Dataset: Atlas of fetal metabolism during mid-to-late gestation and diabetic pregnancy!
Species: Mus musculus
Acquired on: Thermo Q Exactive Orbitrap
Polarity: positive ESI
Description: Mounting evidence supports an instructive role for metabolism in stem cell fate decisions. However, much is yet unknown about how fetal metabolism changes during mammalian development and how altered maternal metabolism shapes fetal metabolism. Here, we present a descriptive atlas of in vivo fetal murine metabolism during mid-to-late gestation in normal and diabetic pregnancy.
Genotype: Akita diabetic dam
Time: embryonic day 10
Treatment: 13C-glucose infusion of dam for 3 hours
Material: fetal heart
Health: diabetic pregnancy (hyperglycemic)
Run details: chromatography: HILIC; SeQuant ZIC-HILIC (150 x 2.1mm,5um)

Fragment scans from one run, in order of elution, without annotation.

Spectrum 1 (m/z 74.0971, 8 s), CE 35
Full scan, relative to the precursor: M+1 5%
Large: [74.0972]
Small: [74.0609, 74.1132]

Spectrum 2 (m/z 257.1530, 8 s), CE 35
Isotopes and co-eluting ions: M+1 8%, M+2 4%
Large: [212.0954]

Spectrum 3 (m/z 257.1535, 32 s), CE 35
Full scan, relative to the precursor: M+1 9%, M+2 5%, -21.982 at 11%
Large: [212.0954]

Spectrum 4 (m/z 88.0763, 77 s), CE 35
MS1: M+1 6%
Large: [88.0764]
Small: [70.0660]

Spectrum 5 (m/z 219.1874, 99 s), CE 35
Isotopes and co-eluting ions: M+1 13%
Large: [219.1874]
Small: [219.1036, 219.1519, 219.2334, 219.2587]

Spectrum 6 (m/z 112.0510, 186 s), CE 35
Large: [95.0610]
Small: [112.0510]

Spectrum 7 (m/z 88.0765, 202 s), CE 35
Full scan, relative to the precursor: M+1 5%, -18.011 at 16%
Large: [72.0816]
Small: [51.3183, 70.7278]

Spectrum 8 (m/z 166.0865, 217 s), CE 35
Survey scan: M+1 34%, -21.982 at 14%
Large: [120.0813]
Small: [124.0879, 166.0869]

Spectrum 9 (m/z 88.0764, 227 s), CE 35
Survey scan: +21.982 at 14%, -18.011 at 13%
Large: [72.0817]
Small: [51.0354, 57.8217, 69.9372, 72.8550]

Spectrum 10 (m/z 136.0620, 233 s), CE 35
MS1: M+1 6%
Large: [136.0621]
Small: [119.0354]

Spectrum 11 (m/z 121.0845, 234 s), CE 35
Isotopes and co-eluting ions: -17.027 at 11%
Large: [100.0250, 118.0355]
Small: [81.0707, 87.9776]

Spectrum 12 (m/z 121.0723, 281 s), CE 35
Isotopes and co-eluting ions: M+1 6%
Large: [61.0405]

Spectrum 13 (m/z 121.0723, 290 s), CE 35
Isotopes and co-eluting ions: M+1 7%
Large: [100.0252, 118.0355]
Small: [72.9924, 110.1419]

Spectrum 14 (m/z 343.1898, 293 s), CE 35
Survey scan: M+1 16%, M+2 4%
Large: [212.0954]

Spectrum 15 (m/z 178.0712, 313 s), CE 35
Large: [72.2939, 84.5681, 96.2777, 163.0871, 171.6031]

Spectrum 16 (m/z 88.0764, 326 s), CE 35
Large: [72.0816]
Small: [51.8108, 53.6319, 59.4805, 60.8052, 62.9291]

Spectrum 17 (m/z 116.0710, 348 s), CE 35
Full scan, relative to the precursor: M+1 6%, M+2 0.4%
Large: [70.0660, 116.0711]

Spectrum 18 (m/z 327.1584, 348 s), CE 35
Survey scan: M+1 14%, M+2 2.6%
Large: [212.0953]

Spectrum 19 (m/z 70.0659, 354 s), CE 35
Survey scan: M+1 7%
Large: [70.0660]
Small: [68.0504]

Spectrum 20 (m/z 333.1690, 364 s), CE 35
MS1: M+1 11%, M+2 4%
Large: [212.0954]

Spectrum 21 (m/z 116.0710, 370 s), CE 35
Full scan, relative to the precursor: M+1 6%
Large: [70.0660, 116.0711]

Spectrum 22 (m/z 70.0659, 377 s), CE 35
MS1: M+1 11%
Large: [70.0660]
Small: [68.0503]

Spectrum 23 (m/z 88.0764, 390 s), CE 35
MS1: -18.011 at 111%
Large: [72.0816]
Small: [50.3243, 50.6528, 56.8024, 84.2761]

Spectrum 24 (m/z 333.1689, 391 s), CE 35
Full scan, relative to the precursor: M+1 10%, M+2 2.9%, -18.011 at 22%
Large: [212.0954]

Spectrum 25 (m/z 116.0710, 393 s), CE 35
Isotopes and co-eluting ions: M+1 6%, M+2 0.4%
Large: [70.0659, 116.0711]

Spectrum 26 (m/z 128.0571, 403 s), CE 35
Large: [84.0454, 86.0063]
Small: [88.0765, 118.9777]

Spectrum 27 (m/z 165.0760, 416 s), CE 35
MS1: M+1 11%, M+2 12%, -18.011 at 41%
Large: [74.0245, 118.0865, 120.0816, 122.0277, 124.0876, 149.0252]

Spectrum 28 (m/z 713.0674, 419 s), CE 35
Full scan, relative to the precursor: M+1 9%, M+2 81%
Large: [177.0438, 179.0408, 181.0378]
Small: [71.0377, 88.0641, 283.0499, 285.0472, 287.0439, 338.0504, 340.0484]

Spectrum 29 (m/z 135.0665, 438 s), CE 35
Large: [61.0605, 64.5254, 92.3643, 104.9919]

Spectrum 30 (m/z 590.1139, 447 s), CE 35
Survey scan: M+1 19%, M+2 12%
Large: [126.0224, 251.0371]
Small: [90.0557]

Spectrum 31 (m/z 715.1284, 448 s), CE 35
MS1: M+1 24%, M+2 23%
Large: [126.0223, 251.0372]

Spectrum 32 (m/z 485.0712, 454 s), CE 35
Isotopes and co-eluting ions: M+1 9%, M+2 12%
Large: [110.0275]
Small: [126.0223]

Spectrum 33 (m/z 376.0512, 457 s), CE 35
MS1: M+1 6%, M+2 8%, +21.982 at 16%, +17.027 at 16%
Large: [126.0223]

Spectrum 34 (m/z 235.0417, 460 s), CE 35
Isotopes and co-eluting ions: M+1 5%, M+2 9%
Large: [110.0275]
Small: [92.0171]

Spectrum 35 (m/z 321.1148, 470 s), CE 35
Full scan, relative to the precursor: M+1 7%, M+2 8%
Large: [212.0954]

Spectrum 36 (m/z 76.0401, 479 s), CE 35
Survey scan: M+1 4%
Large: [76.0401]
Small: [66.8997, 70.1477, 71.6807]

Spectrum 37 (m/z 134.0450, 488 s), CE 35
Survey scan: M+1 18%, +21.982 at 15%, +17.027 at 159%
Large: [66.0120, 74.0246, 76.0312, 90.0469]

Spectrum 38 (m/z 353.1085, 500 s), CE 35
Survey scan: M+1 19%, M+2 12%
Large: [146.9820, 206.0557]
Small: [86.0972, 104.1077, 184.0746, 193.1351]

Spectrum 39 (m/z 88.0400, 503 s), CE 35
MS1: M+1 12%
Large: [72.0816]
Small: [57.3700, 61.6013, 71.8124, 74.2765, 74.4019]

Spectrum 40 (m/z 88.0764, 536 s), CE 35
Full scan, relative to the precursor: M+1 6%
Large: [72.0817, 73.0657]
Small: [51.4882, 64.7521]

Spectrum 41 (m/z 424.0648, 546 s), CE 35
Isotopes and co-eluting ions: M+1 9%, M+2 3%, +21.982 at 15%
Large: [142.0267]

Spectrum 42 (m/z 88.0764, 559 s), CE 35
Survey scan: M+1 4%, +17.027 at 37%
Large: [72.0816]
Small: [77.4076]

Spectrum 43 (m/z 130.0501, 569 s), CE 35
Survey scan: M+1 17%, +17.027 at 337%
Large: [54.1381, 63.1097, 65.1257, 66.7367, 85.8262, 86.0607, 86.0971, 90.0555, 99.6982, 112.8060]
Small: [55.8104]

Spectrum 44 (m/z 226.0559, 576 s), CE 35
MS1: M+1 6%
Large: [95.9652, 186.2344, 224.2188]

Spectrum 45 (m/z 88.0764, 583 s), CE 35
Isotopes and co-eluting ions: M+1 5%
Large: [72.0814]
Small: [83.7785]

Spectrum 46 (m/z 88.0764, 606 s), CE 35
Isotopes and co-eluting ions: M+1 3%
Large: [72.0815]
Small: [56.9688, 63.5813, 71.1848, 84.1046]

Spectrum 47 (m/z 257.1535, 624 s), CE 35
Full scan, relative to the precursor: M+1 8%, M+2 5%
Large: [212.0955]

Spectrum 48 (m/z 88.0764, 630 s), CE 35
Large: [72.0817]
Small: [58.9575, 81.8923]

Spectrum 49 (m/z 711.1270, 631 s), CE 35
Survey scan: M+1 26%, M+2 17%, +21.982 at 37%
Large: [177.0332, 231.0439, 235.0211, 355.0746]
Small: [130.0502, 131.0451, 179.0488, 181.0617, 199.0718, 209.0056, 211.0211, 265.0311, 288.0655, 409.0847]

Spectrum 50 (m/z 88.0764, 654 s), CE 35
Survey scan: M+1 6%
Large: [72.0815]
Small: [71.4058, 71.6808, 85.1606]

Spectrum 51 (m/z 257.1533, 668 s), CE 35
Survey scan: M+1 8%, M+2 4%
Large: [212.0954]

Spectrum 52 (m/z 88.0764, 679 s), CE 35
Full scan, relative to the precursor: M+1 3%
Large: [72.0815]
Small: [51.4211, 53.8536, 55.3114, 65.8146, 76.1624]

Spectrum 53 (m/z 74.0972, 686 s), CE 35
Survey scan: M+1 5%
Large: [74.0972]
Small: [64.0210, 65.0302]

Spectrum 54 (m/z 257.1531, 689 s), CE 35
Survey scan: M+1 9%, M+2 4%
Large: [212.0955]

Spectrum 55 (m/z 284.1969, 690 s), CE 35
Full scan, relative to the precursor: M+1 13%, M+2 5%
Large: [58.5924, 82.5173, 91.2874, 209.7983, 265.9463]

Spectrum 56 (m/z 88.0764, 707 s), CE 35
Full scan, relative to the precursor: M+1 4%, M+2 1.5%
Large: [72.0816]
Small: [60.4036, 85.3755]

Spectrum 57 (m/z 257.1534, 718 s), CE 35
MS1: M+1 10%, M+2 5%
Large: [212.0954]

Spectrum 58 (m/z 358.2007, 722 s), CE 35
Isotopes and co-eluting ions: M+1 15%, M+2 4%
Large: [212.0954]

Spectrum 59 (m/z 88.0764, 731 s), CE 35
Large: [57.2853, 72.0818]
Small: [51.0364, 53.9196, 55.8168, 75.4563]

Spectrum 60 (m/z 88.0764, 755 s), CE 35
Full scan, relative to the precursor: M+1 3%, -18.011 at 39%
Large: [50.0272, 55.7993, 61.1336, 72.0816, 74.1531, 79.1401, 83.2020]

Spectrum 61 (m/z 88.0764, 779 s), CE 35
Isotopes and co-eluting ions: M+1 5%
Large: [72.0816, 85.0334]
Small: [63.7760, 66.8017]

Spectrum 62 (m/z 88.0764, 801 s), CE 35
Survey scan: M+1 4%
Large: [72.0817, 77.3554]
Small: [50.3016, 53.6186, 58.1850]

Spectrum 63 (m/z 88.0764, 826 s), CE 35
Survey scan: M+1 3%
Large: [72.0817]
Small: [50.8599, 59.1436, 65.1276, 66.0917, 66.8286, 70.5122, 79.2650]

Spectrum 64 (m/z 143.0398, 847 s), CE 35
Large: [120.0241]
Small: [97.0081, 124.9387]

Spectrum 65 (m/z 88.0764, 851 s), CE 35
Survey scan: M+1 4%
Large: [72.0818]
Small: [50.2183, 57.7192, 58.8358, 78.6446, 81.5856, 84.8985]

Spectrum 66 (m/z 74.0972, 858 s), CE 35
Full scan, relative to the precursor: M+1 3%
Large: [74.0973]
Small: [52.5144, 54.4233, 58.5978]

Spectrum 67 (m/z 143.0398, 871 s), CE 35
Large: [120.0241]
Small: [97.0082, 102.0134]

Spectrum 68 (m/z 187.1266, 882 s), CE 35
Large: [88.0223, 128.9538]
Small: [60.9049, 72.9629, 83.0863, 183.1375, 187.1268]

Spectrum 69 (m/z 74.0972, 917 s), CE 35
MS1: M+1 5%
Large: [74.0972]
Small: [53.2187, 54.2861, 63.3053, 63.6071]

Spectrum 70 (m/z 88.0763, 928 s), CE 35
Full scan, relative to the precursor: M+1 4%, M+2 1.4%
Large: [72.0816, 73.0850]
Small: [56.0568, 67.0067]

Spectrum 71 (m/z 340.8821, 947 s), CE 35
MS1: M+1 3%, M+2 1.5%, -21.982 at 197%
Large: [128.9539]

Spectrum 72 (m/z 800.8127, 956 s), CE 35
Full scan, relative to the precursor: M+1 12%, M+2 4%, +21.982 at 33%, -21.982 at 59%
Large: [128.9539]
Small: [552.8124]

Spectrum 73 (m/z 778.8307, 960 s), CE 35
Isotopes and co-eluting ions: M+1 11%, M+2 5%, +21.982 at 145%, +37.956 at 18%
Large: [128.9539, 446.8473, 486.8401]
Small: [464.8577, 504.8500]

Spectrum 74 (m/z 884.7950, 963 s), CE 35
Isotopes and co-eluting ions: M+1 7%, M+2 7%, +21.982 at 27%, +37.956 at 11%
Large: [128.9539, 552.8121]
Small: [592.8019]

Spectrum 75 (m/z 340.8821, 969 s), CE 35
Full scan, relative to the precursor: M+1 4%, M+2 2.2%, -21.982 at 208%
Large: [128.9538]

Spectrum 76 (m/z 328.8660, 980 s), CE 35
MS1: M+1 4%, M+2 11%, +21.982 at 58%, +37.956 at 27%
Large: [160.9016]
Small: [144.9277]

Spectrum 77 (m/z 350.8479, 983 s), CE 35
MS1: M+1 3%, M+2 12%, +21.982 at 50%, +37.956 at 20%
Large: [144.9277, 160.9017]

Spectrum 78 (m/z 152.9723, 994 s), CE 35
Large: [128.9537]
Small: [55.3550, 81.1193, 84.3315, 89.6269, 95.5535, 99.2511, 99.6199, 129.3964]

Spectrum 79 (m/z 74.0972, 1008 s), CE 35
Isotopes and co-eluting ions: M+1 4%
Large: [74.0973]
Small: [55.4947]

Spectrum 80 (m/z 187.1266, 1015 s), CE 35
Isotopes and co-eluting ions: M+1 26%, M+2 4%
Large: [88.0222, 128.9539, 146.9256, 187.1270]
Small: [178.8583]

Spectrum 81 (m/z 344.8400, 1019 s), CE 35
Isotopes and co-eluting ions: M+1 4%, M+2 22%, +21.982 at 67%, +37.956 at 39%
Large: [160.9017, 176.8757]
Small: [144.9282, 292.8980]

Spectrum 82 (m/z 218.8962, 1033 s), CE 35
Large: [144.9279]
Small: [128.9542, 160.9021, 173.1991, 190.9634, 203.1440]

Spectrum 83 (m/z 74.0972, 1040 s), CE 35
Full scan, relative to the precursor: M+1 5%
Large: [74.0972]
Small: [54.4792, 57.3253, 60.6340, 60.7305, 67.8862, 69.1379]

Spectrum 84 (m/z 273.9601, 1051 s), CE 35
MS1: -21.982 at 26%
Large: [59.9581, 66.0511, 201.8902, 230.0310, 256.9348]

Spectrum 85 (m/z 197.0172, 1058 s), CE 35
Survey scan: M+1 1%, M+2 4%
Large: [174.0013, 174.9853]
Small: [127.9054, 150.9766, 155.9915, 168.9879, 192.0123]

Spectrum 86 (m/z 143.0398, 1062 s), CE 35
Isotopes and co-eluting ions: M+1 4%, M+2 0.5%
Large: [120.0241]
Small: [97.0083]

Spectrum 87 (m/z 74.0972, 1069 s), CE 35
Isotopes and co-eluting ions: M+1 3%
Large: [74.0972]
Small: [70.2766]

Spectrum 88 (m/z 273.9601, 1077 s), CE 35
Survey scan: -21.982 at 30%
Large: [54.2731, 58.2121, 80.8174, 101.3697, 109.5747, 228.0057, 230.0322, 256.9344]

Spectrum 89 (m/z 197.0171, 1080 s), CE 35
Large: [174.0012, 174.9854]
Small: [89.9276, 132.9669, 150.9772]

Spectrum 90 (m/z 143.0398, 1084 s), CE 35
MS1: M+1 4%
Large: [120.0241]
Small: [97.0083, 102.0137, 143.0401]

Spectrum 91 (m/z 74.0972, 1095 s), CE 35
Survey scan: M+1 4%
Large: [74.0973]
Small: [65.6971, 69.2743, 71.0652]
